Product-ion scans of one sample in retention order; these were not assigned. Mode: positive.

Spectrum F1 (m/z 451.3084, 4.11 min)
335.1835: 100 | 449.2489: 35
433.2531: 29 | 377.1906: 26
393.2158: 18 | 434.2627: 18
205.1145: 15 | 394.2386: 15
107.0845: 15 | 251.1504: 14
336.1833: 13 | 388.2156: 13
107.0447: 12 | 378.2072: 12
159.0773: 11 | 181.0545: 11
349.1964: 11 | 249.1115: 10

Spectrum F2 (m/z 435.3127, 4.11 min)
335.1836: 100 | 377.2228: 63
433.2495: 61 | 417.2572: 43
161.0958: 41 | 105.0725: 36
135.0822: 36 | 191.1072: 35
233.1224: 35 | 317.1314: 33
433.2374: 32 | 123.0464: 29
417.2146: 29 | 137.0991: 29
419.2586: 28 | 183.1429: 27
176.0861: 26 | 177.0585: 26

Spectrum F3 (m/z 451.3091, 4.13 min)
335.1845: 100 | 449.2451: 78
449.2810: 52 | 309.1685: 41
377.1914: 38 | 433.2553: 37
291.1571: 30 | 293.1291: 28
336.1828: 27 | 349.2001: 26
393.2260: 25 | 164.1084: 25
165.0867: 24 | 249.1068: 22
251.1255: 22 | 415.2359: 20
377.2244: 19 | 187.1109: 17

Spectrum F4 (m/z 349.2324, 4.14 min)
347.1838: 100 | 333.1959: 70
251.1229: 68 | 151.1316: 54
151.0822: 51 | 121.0679: 49
161.0918: 47 | 139.0312: 45
317.8509: 45 | 334.1848: 45
185.1178: 43 | 304.2181: 43
155.0856: 42 | 196.0816: 42
310.2077: 42 | 83.0189: 42
125.0962: 42 | 187.1063: 42

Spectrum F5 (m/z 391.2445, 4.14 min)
389.1856: 100 | 373.1981: 70
161.0986: 53 | 105.0696: 51
117.0749: 43 | 167.0870: 42
119.0460: 41 | 95.0489: 40
119.0915: 39 | 229.1131: 39
165.0293: 38 | 182.0892: 38
227.0439: 38 | 220.0896: 38
348.1058: 37 | 163.0987: 36
164.0626: 36 | 179.0723: 36

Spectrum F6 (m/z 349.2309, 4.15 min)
119.0849: 100 | 95.0498: 93
347.1879: 92 | 131.0931: 91
162.0744: 63 | 144.0561: 60
109.0662: 57 | 111.0802: 52
179.1230: 52 | 227.0081: 52
338.6985: 52 | 124.0842: 51
120.0897: 50 | 98.0797: 49
197.0603: 49 | 190.1433: 46
115.0522: 46 | 174.0626: 46

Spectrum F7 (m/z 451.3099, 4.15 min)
335.1824: 100 | 449.2470: 80
309.1690: 73 | 433.2569: 60
377.1941: 48 | 251.1239: 35
393.2222: 34 | 435.2614: 34
336.1878: 31 | 291.1558: 30
333.1731: 30 | 135.0923: 26
295.1494: 24 | 294.1425: 22
165.0882: 22 | 245.1375: 22
337.1960: 22 | 203.0300: 20

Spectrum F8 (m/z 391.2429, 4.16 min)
119.0482: 100 | 106.0805: 92
354.2173: 78 | 168.1040: 77
373.1963: 77 | 207.1833: 74
374.2267: 71 | 119.0781: 70
163.8615: 70 | 255.0404: 70
357.2064: 70 | 176.0675: 68
145.0603: 67 | 153.0494: 67
169.0903: 67 | 389.1971: 67
97.0269: 66 | 134.9676: 66

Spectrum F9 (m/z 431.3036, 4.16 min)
167.0691: 100 | 261.1106: 87
335.1791: 84 | 192.1117: 67
111.0425: 65 | 429.1708: 59
262.1032: 54 | 277.1552: 54
163.0378: 53 | 215.0506: 49
377.2190: 49 | 100.8701: 48
143.0816: 44 | 205.1090: 44
167.0967: 42 | 181.0504: 41
281.1754: 40 | 147.0432: 40

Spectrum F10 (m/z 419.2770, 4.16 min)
213.1120: 100 | 231.1208: 77
171.1000: 71 | 227.1250: 59
245.1359: 54 | 167.0702: 44
261.1052: 30 | 277.1710: 28
103.0561: 27 | 331.2449: 27
163.0750: 25 | 383.2108: 23
402.2122: 23 | 125.0951: 23
133.1017: 23 | 147.1177: 22
365.8876: 22 | 113.9637: 20

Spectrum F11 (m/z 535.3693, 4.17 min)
533.3073: 100 | 533.2744: 78
261.1103: 60 | 517.3087: 47
265.1443: 22 | 95.0858: 21
155.1055: 21 | 337.2033: 20
111.0823: 20 | 262.1143: 19
379.2030: 19 | 515.2885: 19
297.1508: 19 | 319.1839: 19
221.1175: 18 | 419.2382: 18
477.2778: 18 | 127.0746: 18

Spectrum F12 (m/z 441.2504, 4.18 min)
261.1098: 100 | 253.1005: 33
245.1388: 27 | 267.1210: 27
211.0936: 21 | 198.0750: 17
111.0802: 17 | 133.1005: 16
135.0794: 16 | 171.0978: 15
323.1555: 14 | 121.1001: 14
439.2319: 14 | 171.1228: 13
142.1176: 12 | 107.0515: 12
143.0008: 12 | 367.1440: 12

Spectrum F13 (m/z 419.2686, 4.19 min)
227.1281: 100 | 245.1352: 91
213.1114: 73 | 157.0862: 72
231.1266: 71 | 125.0982: 37
139.0749: 36 | 171.1022: 36
401.2220: 26 | 111.0826: 25
148.0769: 25 | 383.2001: 25
261.1100: 22 | 203.0709: 22
93.0703: 22 | 107.0846: 21
247.0661: 21 | 167.0721: 21

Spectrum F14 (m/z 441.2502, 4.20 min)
261.1120: 100 | 439.2318: 52
203.1134: 49 | 262.1135: 49
133.1018: 47 | 247.1787: 41
439.1941: 40 | 197.0708: 40
378.6947: 39 | 421.2203: 36
177.0876: 36 | 155.0709: 34
254.1014: 34 | 173.0626: 34
245.1197: 33 | 151.0682: 32
167.0975: 31 | 155.1081: 30

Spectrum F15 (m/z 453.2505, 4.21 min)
451.2657: 100 | 209.0812: 33
450.2472: 23 | 123.0835: 17
434.2625: 17 | 243.0927: 15
267.1185: 15 | 265.1128: 14
164.0526: 13 | 262.1650: 12
419.2433: 12 | 433.2558: 12
205.7833: 11 | 335.1797: 11
139.9826: 11 | 259.1728: 11
267.1414: 11 | 435.2754: 11

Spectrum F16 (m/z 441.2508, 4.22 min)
261.1096: 100 | 262.1105: 51
285.1324: 39 | 133.1006: 32
283.1398: 29 | 423.3496: 26
124.0843: 26 | 137.0712: 26
95.0876: 25 | 134.1074: 25
189.1303: 25 | 369.2200: 25
421.2574: 25 | 143.0781: 24
165.0628: 24 | 207.1235: 24
366.2723: 24 | 111.0887: 24

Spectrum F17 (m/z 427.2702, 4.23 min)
217.1442: 100 | 239.1296: 69
211.0939: 62 | 123.0447: 59
267.1183: 59 | 425.2469: 59
424.2220: 56 | 325.1499: 55
171.1051: 49 | 143.0818: 46
173.1327: 44 | 146.0465: 41
225.1158: 41 | 261.1122: 40
208.0690: 37 | 185.0559: 35
105.0692: 35 | 97.0623: 34

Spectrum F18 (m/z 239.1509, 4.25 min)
105.0331: 100 | 163.0748: 22
123.0440: 13 | 84.1024: 7
96.0657: 5 | 99.9118: 5
164.0810: 5 | 165.0805: 4
68.9319: 4 | 117.0541: 4
52.0829: 4 | 74.9365: 4
165.0525: 4 | 162.9465: 4
106.0356: 4 | 160.0983: 3

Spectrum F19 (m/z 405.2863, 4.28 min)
171.0997: 100 | 227.1266: 77
125.0959: 55 | 245.1372: 51
217.1423: 47 | 153.0883: 44
107.0861: 43 | 387.2354: 41
97.1030: 32 | 172.1024: 24
246.1436: 24 | 305.1716: 21
403.2328: 21 | 117.0671: 20
151.0683: 20 | 155.1060: 20
291.1607: 19 | 193.1028: 19

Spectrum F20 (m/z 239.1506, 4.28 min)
105.0332: 100 | 105.0685: 24
106.0388: 22 | 163.0737: 16
191.1595: 14 | 165.0731: 12
178.9982: 12 | 105.0020: 11
153.0668: 10 | 163.0965: 10
175.1060: 10 | 160.9929: 10
211.0600: 9 | 92.0564: 8
95.0859: 8 | 111.0783: 8
141.0222: 7 | 168.0913: 7

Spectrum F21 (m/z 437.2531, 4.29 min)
435.2692: 100 | 201.1192: 24
417.2291: 21 | 91.0526: 18
171.1148: 18 | 129.0733: 17
337.1858: 17 | 235.0939: 17
321.1859: 17 | 434.2173: 16
174.1024: 16 | 121.0615: 16
305.1857: 16 | 142.0816: 15
173.1329: 15 | 167.0027: 15
145.1037: 15 | 192.0736: 15

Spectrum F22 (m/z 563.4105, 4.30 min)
561.3406: 100 | 209.1165: 28
245.1364: 27 | 321.1443: 26
143.0795: 25 | 349.1599: 23
337.1977: 23 | 549.3082: 21
347.1878: 21 | 329.1715: 20
261.1116: 19 | 325.1586: 19
359.1830: 18 | 477.2779: 18
529.2978: 18 | 109.0627: 18
560.3395: 18 | 249.1589: 17

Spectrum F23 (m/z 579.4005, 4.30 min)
577.3363: 100 | 363.2173: 26
477.2678: 22 | 563.3478: 21
267.1594: 20 | 377.2332: 18
523.3383: 18 | 251.1709: 17
421.2607: 17 | 377.1987: 16
191.1090: 15 | 560.3561: 15
461.2497: 15 | 184.0727: 14
337.2067: 13 | 503.2444: 13
437.2564: 13 | 321.1676: 13

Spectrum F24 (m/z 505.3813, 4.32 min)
503.2962: 100 | 267.1557: 90
121.0644: 33 | 261.1141: 30
252.1304: 27 | 289.1452: 25
489.2362: 24 | 299.2045: 24
305.1400: 24 | 503.2194: 24
235.0935: 23 | 502.2849: 22
317.1727: 22 | 123.0629: 21
268.1634: 21 | 160.0857: 21
149.0978: 20 | 185.0916: 20

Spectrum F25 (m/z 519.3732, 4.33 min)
517.2927: 100 | 279.1606: 59
517.2812: 48 | 261.1122: 42
501.2824: 42 | 419.2418: 39
503.2551: 36 | 181.0484: 34
293.1203: 33 | 249.1417: 33
333.2059: 32 | 239.1384: 32
293.1646: 31 | 251.1323: 30
280.1627: 30 | 283.1814: 30
447.2867: 30 | 263.1222: 29

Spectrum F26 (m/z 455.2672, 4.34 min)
211.0951: 100 | 267.1188: 86
453.2376: 36 | 171.0995: 31
261.1083: 24 | 452.2648: 23
268.1277: 22 | 453.2057: 20
245.1363: 20 | 125.0937: 20
97.1014: 19 | 453.2785: 19
453.1763: 19 | 311.1890: 18
46.9505: 17 | 167.0596: 16
120.0920: 16 | 209.0338: 16

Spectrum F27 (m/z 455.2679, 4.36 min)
211.0934: 100 | 267.1201: 58
268.1208: 22 | 171.1020: 18
245.1384: 15 | 107.0845: 14
153.0214: 12 | 125.0968: 11
227.1310: 11 | 453.2764: 10
191.0878: 8 | 452.2666: 8
328.7782: 8 | 88.9802: 8
147.0793: 8 | 125.0577: 7
435.2404: 7 | 133.1122: 7

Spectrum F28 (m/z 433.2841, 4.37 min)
227.1286: 100 | 245.1377: 87
171.1021: 86 | 228.1318: 28
125.0948: 21 | 107.0857: 17
97.1012: 16 | 397.2249: 15
246.1445: 14 | 415.2374: 14
105.0697: 13 | 135.0811: 13
417.2673: 11 | 108.0886: 10
117.0714: 9 | 431.2393: 8
225.1070: 8 | 278.1497: 8

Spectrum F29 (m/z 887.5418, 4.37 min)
455.2255: 100 | 456.2264: 32
211.0972: 15 | 195.0968: 13
243.1345: 12 | 123.0796: 11
147.1147: 10 | 167.0750: 10
351.1370: 10 | 433.2570: 10
123.0388: 10 | 543.2953: 10
389.2449: 10 | 229.1377: 10
212.0934: 10 | 180.0727: 9
175.0745: 9 | 465.2640: 9

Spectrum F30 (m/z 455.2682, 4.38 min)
267.1204: 100 | 211.0933: 71
268.1254: 39 | 109.1002: 31
171.1139: 31 | 245.1460: 28
261.1082: 27 | 137.0641: 26
135.0775: 25 | 249.1522: 24
147.1161: 24 | 231.0880: 23
292.1679: 23 | 287.1041: 22
165.0857: 22 | 196.1040: 22
215.0974: 21 | 170.0822: 21

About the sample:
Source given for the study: LapTop
MS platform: maXis
Study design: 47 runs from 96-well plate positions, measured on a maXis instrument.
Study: LapTop v2
Accession: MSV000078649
